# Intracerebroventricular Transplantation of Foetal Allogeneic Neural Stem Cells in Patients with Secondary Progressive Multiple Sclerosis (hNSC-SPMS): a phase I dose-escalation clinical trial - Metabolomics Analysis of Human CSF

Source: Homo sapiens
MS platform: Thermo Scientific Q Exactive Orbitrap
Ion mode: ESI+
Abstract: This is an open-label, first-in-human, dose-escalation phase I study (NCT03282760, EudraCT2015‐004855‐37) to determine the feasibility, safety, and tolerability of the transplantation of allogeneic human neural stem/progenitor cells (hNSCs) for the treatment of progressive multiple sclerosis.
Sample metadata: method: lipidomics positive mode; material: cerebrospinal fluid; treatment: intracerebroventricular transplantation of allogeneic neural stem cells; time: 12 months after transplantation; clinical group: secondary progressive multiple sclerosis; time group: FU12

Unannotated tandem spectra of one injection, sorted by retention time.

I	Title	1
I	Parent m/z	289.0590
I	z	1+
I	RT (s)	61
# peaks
mz:104.9929 ab:100; mz:64.9783 ab:85; mz:198.1975 ab:35; mz:219.9189 ab:35

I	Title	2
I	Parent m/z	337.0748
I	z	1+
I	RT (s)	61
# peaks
mz:337.0747 ab:100; mz:164.1831 ab:5; mz:127.0351 ab:5; mz:133.0725 ab:5; mz:92.1218 ab:5

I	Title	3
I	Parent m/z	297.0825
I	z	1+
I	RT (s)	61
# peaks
mz:283.0302 ab:100; mz:91.0579 ab:25; mz:281.0503 ab:22; mz:266.9989 ab:21; mz:225.0423 ab:11; mz:73.0477 ab:5; mz:124.8898 ab:4; mz:199.2201 ab:4; mz:51.9900 ab:3

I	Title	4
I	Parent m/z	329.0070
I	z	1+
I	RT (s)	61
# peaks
mz:104.9928 ab:100; mz:247.0045 ab:19; mz:227.0219 ab:10; mz:226.8300 ab:5

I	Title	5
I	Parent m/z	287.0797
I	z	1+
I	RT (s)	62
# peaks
mz:227.0222 ab:100; mz:227.0418 ab:48; mz:204.9932 ab:36; mz:229.0010 ab:32; mz:212.1748 ab:26; mz:95.9501 ab:24

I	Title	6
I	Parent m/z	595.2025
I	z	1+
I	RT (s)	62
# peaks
mz:59.0612 ab:100; mz:149.8444 ab:33; mz:377.0964 ab:33; mz:114.8819 ab:30

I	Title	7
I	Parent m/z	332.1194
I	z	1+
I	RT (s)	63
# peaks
mz:223.0636 ab:100; mz:225.0422 ab:33; mz:274.2344 ab:28; mz:159.0003 ab:26; mz:102.9128 ab:25; mz:328.7186 ab:24; mz:216.1854 ab:23; mz:88.8744 ab:22; mz:153.1552 ab:22

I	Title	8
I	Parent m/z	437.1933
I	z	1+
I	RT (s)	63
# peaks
mz:437.1912 ab:100; mz:142.6709 ab:34; mz:115.4867 ab:29; mz:161.5276 ab:29; mz:77.4436 ab:28; mz:115.8797 ab:28; mz:53.7496 ab:24; mz:55.0481 ab:24

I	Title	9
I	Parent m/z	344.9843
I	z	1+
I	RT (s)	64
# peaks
mz:104.9929 ab:100; mz:261.0305 ab:87; mz:262.9818 ab:17; mz:211.9755 ab:12; mz:76.9245 ab:11; mz:55.0498 ab:9

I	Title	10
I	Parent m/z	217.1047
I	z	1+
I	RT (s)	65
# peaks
mz:217.1047 ab:100; mz:73.2478 ab:14; mz:88.2943 ab:13; mz:62.8494 ab:13; mz:102.5149 ab:12; mz:61.2023 ab:12; mz:83.9218 ab:11; mz:50.4431 ab:11

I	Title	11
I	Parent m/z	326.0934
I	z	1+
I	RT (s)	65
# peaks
mz:261.0305 ab:100; mz:94.0949 ab:12; mz:142.1746 ab:11; mz:54.0356 ab:11

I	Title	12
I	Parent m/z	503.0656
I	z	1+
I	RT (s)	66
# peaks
mz:470.0568 ab:100; mz:82.4890 ab:86; mz:136.4179 ab:79; mz:99.5261 ab:77; mz:223.8884 ab:74; mz:85.5993 ab:72; mz:104.3231 ab:71

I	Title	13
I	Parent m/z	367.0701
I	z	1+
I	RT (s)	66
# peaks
mz:132.3859 ab:100; mz:89.6168 ab:98; mz:203.9625 ab:90; mz:148.6880 ab:86; mz:102.0450 ab:85; mz:183.8574 ab:84; mz:83.2767 ab:83; mz:91.5742 ab:78

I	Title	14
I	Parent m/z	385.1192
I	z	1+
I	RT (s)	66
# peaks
mz:129.0449 ab:100; mz:147.0563 ab:78; mz:385.1182 ab:75; mz:338.2890 ab:70

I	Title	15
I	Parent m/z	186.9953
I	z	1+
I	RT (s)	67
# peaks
mz:104.9928 ab:100; mz:145.0972 ab:10; mz:149.1975 ab:7; mz:68.9156 ab:7

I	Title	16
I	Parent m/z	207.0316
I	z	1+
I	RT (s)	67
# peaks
mz:143.0364 ab:100; mz:161.0468 ab:64; mz:142.0351 ab:64; mz:137.0348 ab:24; mz:98.0888 ab:23; mz:130.8735 ab:22; mz:105.8702 ab:22

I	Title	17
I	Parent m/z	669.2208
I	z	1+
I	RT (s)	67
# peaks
mz:59.0613 ab:100; mz:581.7689 ab:52; mz:534.4547 ab:51; mz:570.0149 ab:48; mz:112.9127 ab:46; mz:223.1850 ab:39; mz:73.9192 ab:39

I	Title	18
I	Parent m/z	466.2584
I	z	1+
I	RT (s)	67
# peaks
mz:192.4100 ab:100; mz:69.2050 ab:94; mz:83.5257 ab:89; mz:63.3452 ab:88; mz:64.9929 ab:81; mz:66.8751 ab:75

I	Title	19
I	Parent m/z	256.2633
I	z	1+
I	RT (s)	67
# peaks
mz:256.2644 ab:100; mz:217.1589 ab:66; mz:107.9311 ab:64; mz:54.0338 ab:59

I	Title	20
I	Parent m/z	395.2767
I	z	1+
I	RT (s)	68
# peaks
mz:395.2772 ab:100; mz:130.7596 ab:13; mz:50.0675 ab:13; mz:82.0508 ab:12; mz:197.5244 ab:12; mz:56.4659 ab:11; mz:70.6370 ab:10

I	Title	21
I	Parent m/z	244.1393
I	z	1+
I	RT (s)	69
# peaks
mz:119.0192 ab:100; mz:161.0659 ab:78; mz:179.0763 ab:65; mz:142.0350 ab:62; mz:137.0296 ab:62; mz:160.0456 ab:28; mz:101.0090 ab:9; mz:184.0819 ab:5; mz:143.0557 ab:4; mz:124.0247 ab:3;
mz:179.0530 ab:3; mz:203.1125 ab:2; mz:179.0401 ab:2

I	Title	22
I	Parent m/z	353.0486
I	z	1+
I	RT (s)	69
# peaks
mz:128.9536 ab:100; mz:262.9909 ab:57; mz:244.8774 ab:46; mz:186.1844 ab:45; mz:69.9622 ab:42; mz:82.9849 ab:41; mz:86.0217 ab:38

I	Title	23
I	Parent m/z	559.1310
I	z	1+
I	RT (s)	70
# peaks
mz:437.3055 ab:100; mz:434.3022 ab:94; mz:466.9870 ab:91; mz:70.9200 ab:73

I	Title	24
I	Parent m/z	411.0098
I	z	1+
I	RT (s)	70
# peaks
mz:104.9930 ab:100; mz:350.0770 ab:39; mz:116.0278 ab:32; mz:53.0289 ab:26

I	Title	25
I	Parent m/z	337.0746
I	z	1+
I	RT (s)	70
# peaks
mz:337.0746 ab:100; mz:94.5351 ab:2; mz:134.5187 ab:2; mz:129.4457 ab:2; mz:215.8989 ab:2; mz:169.2472 ab:2; mz:59.2694 ab:2; mz:67.8418 ab:2; mz:64.2720 ab:2; mz:84.1659 ab:2;
mz:70.3603 ab:2; mz:62.5986 ab:2; mz:55.8600 ab:2

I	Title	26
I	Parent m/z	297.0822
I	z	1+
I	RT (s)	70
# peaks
mz:283.0302 ab:100; mz:281.0505 ab:24; mz:91.0579 ab:21; mz:266.9989 ab:15; mz:225.0426 ab:14; mz:73.0476 ab:8; mz:265.0192 ab:5

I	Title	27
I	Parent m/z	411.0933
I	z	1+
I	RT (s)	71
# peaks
mz:411.0937 ab:100; mz:104.9929 ab:3; mz:309.0821 ab:1; mz:246.2127 ab:1; mz:230.9420 ab:1; mz:264.7833 ab:1

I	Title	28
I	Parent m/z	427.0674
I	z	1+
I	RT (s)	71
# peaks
mz:95.4435 ab:100; mz:216.3093 ab:100; mz:272.1684 ab:97; mz:306.1951 ab:96; mz:67.5737 ab:94; mz:123.3102 ab:93; mz:50.9782 ab:79; mz:51.7448 ab:74

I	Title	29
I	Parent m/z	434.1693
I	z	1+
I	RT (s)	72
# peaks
mz:62.9827 ab:100; mz:299.0636 ab:78; mz:91.0581 ab:74; mz:223.0638 ab:74; mz:401.4478 ab:59; mz:225.0435 ab:58; mz:142.1377 ab:51; mz:170.1521 ab:51

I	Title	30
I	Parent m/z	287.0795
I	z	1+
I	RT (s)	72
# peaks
mz:227.0219 ab:100; mz:229.0009 ab:46; mz:227.0408 ab:40; mz:247.0110 ab:30; mz:229.0390 ab:12; mz:245.0330 ab:7; mz:227.0617 ab:5; mz:268.8344 ab:5; mz:147.9926 ab:4; mz:70.0011 ab:3;
mz:64.9215 ab:3

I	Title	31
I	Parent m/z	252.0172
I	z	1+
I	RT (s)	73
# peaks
mz:168.0556 ab:100; mz:167.0555 ab:53; mz:229.0009 ab:42; mz:210.1040 ab:25; mz:247.0119 ab:21; mz:150.0452 ab:16; mz:230.9981 ab:12; mz:149.0451 ab:9; mz:229.0203 ab:7; mz:249.0104 ab:7;
mz:123.9120 ab:5; mz:146.1371 ab:4; mz:59.0575 ab:3

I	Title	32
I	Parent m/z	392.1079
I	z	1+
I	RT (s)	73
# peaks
mz:302.0605 ab:100; mz:91.0578 ab:86; mz:227.0412 ab:67; mz:224.0647 ab:62; mz:225.0614 ab:61; mz:226.0621 ab:59; mz:167.0557 ab:42; mz:228.0405 ab:42; mz:226.0435 ab:39; mz:301.0587 ab:37;
mz:223.0623 ab:32; mz:92.0576 ab:31; mz:225.0423 ab:29; mz:169.0524 ab:26; mz:300.0630 ab:26; mz:360.0295 ab:25; mz:352.7204 ab:19; mz:115.0891 ab:18

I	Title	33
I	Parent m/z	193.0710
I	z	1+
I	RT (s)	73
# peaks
mz:169.0525 ab:100; mz:169.0349 ab:43; mz:170.0525 ab:25; mz:170.0354 ab:23; mz:171.0319 ab:19; mz:151.0244 ab:13; mz:168.0558 ab:7; mz:151.0413 ab:6; mz:64.0108 ab:5; mz:102.0751 ab:5;
mz:70.9977 ab:5

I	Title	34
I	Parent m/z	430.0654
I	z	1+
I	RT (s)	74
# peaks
mz:400.4778 ab:100; mz:196.8349 ab:95; mz:167.0554 ab:91; mz:227.7987 ab:89

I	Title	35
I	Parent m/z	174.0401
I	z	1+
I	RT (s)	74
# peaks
mz:169.0347 ab:100; mz:124.0249 ab:30; mz:55.0036 ab:27

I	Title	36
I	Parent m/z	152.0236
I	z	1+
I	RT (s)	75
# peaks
mz:133.1462 ab:100; mz:82.0782 ab:91; mz:90.0799 ab:89; mz:89.0001 ab:86; mz:83.9239 ab:83; mz:52.0263 ab:82

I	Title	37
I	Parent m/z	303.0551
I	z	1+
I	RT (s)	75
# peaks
mz:303.0564 ab:100; mz:261.0315 ab:77; mz:88.9078 ab:39; mz:219.0193 ab:38; mz:138.1491 ab:33

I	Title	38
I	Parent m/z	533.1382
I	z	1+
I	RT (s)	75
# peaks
mz:220.2500 ab:100; mz:134.8795 ab:83; mz:121.9250 ab:82; mz:112.8960 ab:75

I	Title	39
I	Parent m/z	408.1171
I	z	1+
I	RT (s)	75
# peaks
mz:91.0580 ab:100; mz:359.0286 ab:84; mz:344.9760 ab:24; mz:73.0475 ab:24; mz:342.9966 ab:18; mz:258.1158 ab:7; mz:324.9862 ab:6; mz:251.2838 ab:6; mz:129.8821 ab:6; mz:161.8690 ab:5

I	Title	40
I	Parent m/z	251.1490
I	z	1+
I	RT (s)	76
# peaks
mz:167.0555 ab:100; mz:209.1023 ab:22; mz:149.0449 ab:14; mz:133.0648 ab:5; mz:169.0349 ab:4; mz:230.0023 ab:2

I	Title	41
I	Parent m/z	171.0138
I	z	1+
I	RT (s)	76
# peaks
mz:89.0718 ab:100; mz:72.0452 ab:73; mz:94.0448 ab:43; mz:147.0707 ab:41

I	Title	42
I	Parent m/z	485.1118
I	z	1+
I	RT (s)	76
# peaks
mz:485.1086 ab:100; mz:349.2549 ab:65; mz:405.2535 ab:64; mz:289.0064 ab:62; mz:227.8348 ab:56

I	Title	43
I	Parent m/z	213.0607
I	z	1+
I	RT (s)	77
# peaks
mz:171.0139 ab:100; mz:171.0311 ab:74; mz:206.8078 ab:43; mz:208.9248 ab:33

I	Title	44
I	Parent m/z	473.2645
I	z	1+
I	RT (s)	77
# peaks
mz:59.0612 ab:100; mz:212.7299 ab:42; mz:381.1040 ab:41; mz:150.3753 ab:38; mz:131.2402 ab:38; mz:55.2817 ab:37; mz:104.2168 ab:36

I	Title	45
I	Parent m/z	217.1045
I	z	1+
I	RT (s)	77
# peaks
mz:217.1044 ab:100; mz:95.0248 ab:13; mz:132.9397 ab:13; mz:68.9510 ab:13

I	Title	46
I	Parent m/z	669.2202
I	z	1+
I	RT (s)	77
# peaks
mz:59.0612 ab:100; mz:110.6532 ab:59; mz:74.7382 ab:55; mz:119.9693 ab:51; mz:71.7726 ab:50; mz:83.1637 ab:46; mz:66.5417 ab:45

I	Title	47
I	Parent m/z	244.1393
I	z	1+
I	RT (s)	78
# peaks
mz:119.0192 ab:100; mz:161.0659 ab:84; mz:179.0764 ab:77; mz:142.0350 ab:67; mz:137.0296 ab:66; mz:160.0454 ab:33; mz:101.0089 ab:8; mz:184.0818 ab:6; mz:203.1130 ab:3; mz:202.0931 ab:3;
mz:124.0246 ab:3; mz:143.0557 ab:2

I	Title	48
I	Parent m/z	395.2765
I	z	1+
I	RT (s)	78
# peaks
mz:395.2779 ab:100; mz:346.0740 ab:16; mz:258.7633 ab:14; mz:126.9240 ab:13; mz:392.0067 ab:13; mz:186.9190 ab:13

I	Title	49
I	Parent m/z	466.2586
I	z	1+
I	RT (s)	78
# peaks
mz:191.1065 ab:100; mz:209.1173 ab:71; mz:444.1500 ab:66; mz:151.0080 ab:51; mz:93.8600 ab:47; mz:66.9182 ab:43

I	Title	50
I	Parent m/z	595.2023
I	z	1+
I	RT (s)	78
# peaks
mz:283.0446 ab:100; mz:59.0613 ab:88; mz:450.1366 ab:85; mz:327.9574 ab:80; mz:60.0069 ab:64

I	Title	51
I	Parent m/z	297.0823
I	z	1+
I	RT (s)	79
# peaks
mz:283.0304 ab:100; mz:281.0509 ab:31; mz:91.0580 ab:20; mz:266.9987 ab:17; mz:225.0425 ab:11; mz:73.0475 ab:8; mz:265.0204 ab:6; mz:227.0208 ab:3

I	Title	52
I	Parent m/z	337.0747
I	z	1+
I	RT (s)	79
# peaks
mz:337.0751 ab:100; mz:291.3476 ab:17; mz:281.9766 ab:15; mz:68.9673 ab:13

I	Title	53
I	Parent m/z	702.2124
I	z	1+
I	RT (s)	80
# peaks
mz:359.0266 ab:100; mz:91.0582 ab:82; mz:217.8033 ab:56; mz:512.4152 ab:55; mz:679.3582 ab:53; mz:115.9566 ab:49

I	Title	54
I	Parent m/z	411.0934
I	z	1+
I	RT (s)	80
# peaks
mz:411.0936 ab:100; mz:148.1988 ab:2; mz:347.4521 ab:2; mz:219.7161 ab:2; mz:177.3811 ab:2; mz:196.1078 ab:2; mz:104.3503 ab:2; mz:55.9901 ab:1; mz:56.3186 ab:1; mz:57.1633 ab:1

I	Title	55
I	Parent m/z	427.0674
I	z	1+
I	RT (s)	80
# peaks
mz:323.3685 ab:100; mz:99.3294 ab:91; mz:189.0828 ab:90; mz:131.2234 ab:88; mz:243.5166 ab:88; mz:104.8353 ab:82; mz:80.4047 ab:81; mz:61.1166 ab:78; mz:63.8721 ab:78; mz:127.7949 ab:77

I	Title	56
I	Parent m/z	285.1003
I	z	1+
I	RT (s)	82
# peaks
mz:225.0427 ab:100; mz:227.0404 ab:88; mz:225.0618 ab:60; mz:227.0212 ab:19; mz:229.0194 ab:12; mz:226.0441 ab:7; mz:224.0637 ab:5; mz:224.8505 ab:4

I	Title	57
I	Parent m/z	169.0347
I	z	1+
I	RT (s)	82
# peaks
mz:169.0350 ab:100; mz:86.0972 ab:34; mz:151.0422 ab:29; mz:165.9949 ab:21; mz:71.9874 ab:20; mz:50.0070 ab:20

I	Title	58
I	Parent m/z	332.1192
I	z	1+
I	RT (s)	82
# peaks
mz:223.0637 ab:100; mz:175.7862 ab:76; mz:149.9209 ab:67; mz:101.9705 ab:64

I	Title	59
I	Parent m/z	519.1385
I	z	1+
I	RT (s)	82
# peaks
mz:167.0550 ab:100; mz:298.1122 ab:71; mz:91.0583 ab:71; mz:146.8642 ab:69; mz:268.3254 ab:61; mz:255.7579 ab:60; mz:225.7813 ab:60; mz:445.0175 ab:59; mz:230.1649 ab:59; mz:116.8659 ab:56

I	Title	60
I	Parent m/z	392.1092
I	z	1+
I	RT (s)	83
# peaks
mz:91.0581 ab:100; mz:72.9144 ab:66; mz:121.9025 ab:59; mz:166.0761 ab:56; mz:88.0060 ab:47; mz:54.9985 ab:45

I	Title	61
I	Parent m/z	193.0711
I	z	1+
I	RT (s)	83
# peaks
mz:169.0519 ab:100; mz:180.8101 ab:52; mz:151.0253 ab:48; mz:122.9139 ab:47; mz:164.1727 ab:42; mz:96.8660 ab:42; mz:150.9947 ab:39

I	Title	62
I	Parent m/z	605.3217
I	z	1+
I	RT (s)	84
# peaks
mz:590.6514 ab:100; mz:59.0610 ab:93; mz:89.6544 ab:91; mz:278.0136 ab:88; mz:55.3901 ab:73; mz:55.8390 ab:73

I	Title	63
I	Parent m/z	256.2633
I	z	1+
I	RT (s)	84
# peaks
mz:256.2625 ab:100; mz:139.5719 ab:44; mz:91.4932 ab:44; mz:87.1075 ab:43; mz:97.5232 ab:43; mz:62.7579 ab:42; mz:61.0644 ab:40; mz:50.5494 ab:39; mz:55.7228 ab:39; mz:111.6858 ab:38;
mz:57.3443 ab:38; mz:66.1918 ab:37; mz:65.6357 ab:33

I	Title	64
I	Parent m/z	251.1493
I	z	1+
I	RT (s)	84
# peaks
mz:167.0555 ab:100; mz:209.1023 ab:24; mz:149.0447 ab:12; mz:135.0807 ab:6; mz:75.0448 ab:3; mz:242.9979 ab:3; mz:84.9635 ab:2; mz:107.9156 ab:2

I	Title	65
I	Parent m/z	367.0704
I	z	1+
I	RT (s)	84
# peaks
mz:194.2804 ab:100; mz:308.3147 ab:86; mz:76.3045 ab:77; mz:128.5462 ab:74; mz:61.7118 ab:71; mz:68.5554 ab:71; mz:76.4514 ab:71

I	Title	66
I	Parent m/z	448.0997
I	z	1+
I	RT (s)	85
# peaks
mz:337.2952 ab:100; mz:233.1345 ab:94; mz:74.0964 ab:89; mz:147.4795 ab:85; mz:76.1491 ab:82; mz:65.8568 ab:80; mz:83.5737 ab:75; mz:91.3501 ab:74; mz:53.1672 ab:72

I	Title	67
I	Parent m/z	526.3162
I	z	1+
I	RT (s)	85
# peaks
mz:513.0074 ab:100; mz:404.7321 ab:99; mz:135.0810 ab:96; mz:176.0842 ab:87; mz:60.9607 ab:70

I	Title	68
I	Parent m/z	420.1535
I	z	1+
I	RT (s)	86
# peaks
mz:95.9053 ab:100; mz:295.3153 ab:92; mz:53.9437 ab:86; mz:122.8412 ab:85

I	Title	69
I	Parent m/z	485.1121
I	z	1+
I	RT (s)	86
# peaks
mz:448.1975 ab:100; mz:165.2496 ab:86; mz:101.4901 ab:82; mz:199.5141 ab:81; mz:71.5300 ab:78; mz:60.8858 ab:71

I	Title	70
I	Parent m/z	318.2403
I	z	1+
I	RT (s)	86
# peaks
mz:275.3394 ab:100; mz:193.9931 ab:83; mz:185.1404 ab:80; mz:202.9886 ab:76

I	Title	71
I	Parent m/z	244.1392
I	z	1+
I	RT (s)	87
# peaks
mz:119.0192 ab:100; mz:161.0659 ab:95; mz:179.0764 ab:87; mz:142.0350 ab:68; mz:137.0295 ab:68; mz:160.0455 ab:29; mz:101.0088 ab:9; mz:184.0826 ab:7; mz:143.0556 ab:3; mz:124.0247 ab:3;
mz:202.0929 ab:3

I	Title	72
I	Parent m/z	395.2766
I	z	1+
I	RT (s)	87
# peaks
mz:395.2775 ab:100; mz:210.1202 ab:38; mz:153.9165 ab:21; mz:64.8881 ab:20; mz:101.1127 ab:19; mz:113.1364 ab:19; mz:121.0811 ab:19

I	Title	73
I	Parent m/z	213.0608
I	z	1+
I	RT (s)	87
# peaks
mz:92.1611 ab:100; mz:171.0144 ab:94; mz:171.0312 ab:77; mz:108.8906 ab:58; mz:66.7720 ab:48; mz:82.1672 ab:47; mz:55.3387 ab:41

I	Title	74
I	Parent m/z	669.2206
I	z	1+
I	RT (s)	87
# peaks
mz:59.0613 ab:100; mz:159.0754 ab:60; mz:595.8270 ab:57; mz:363.7770 ab:53; mz:323.1667 ab:43; mz:58.0597 ab:38
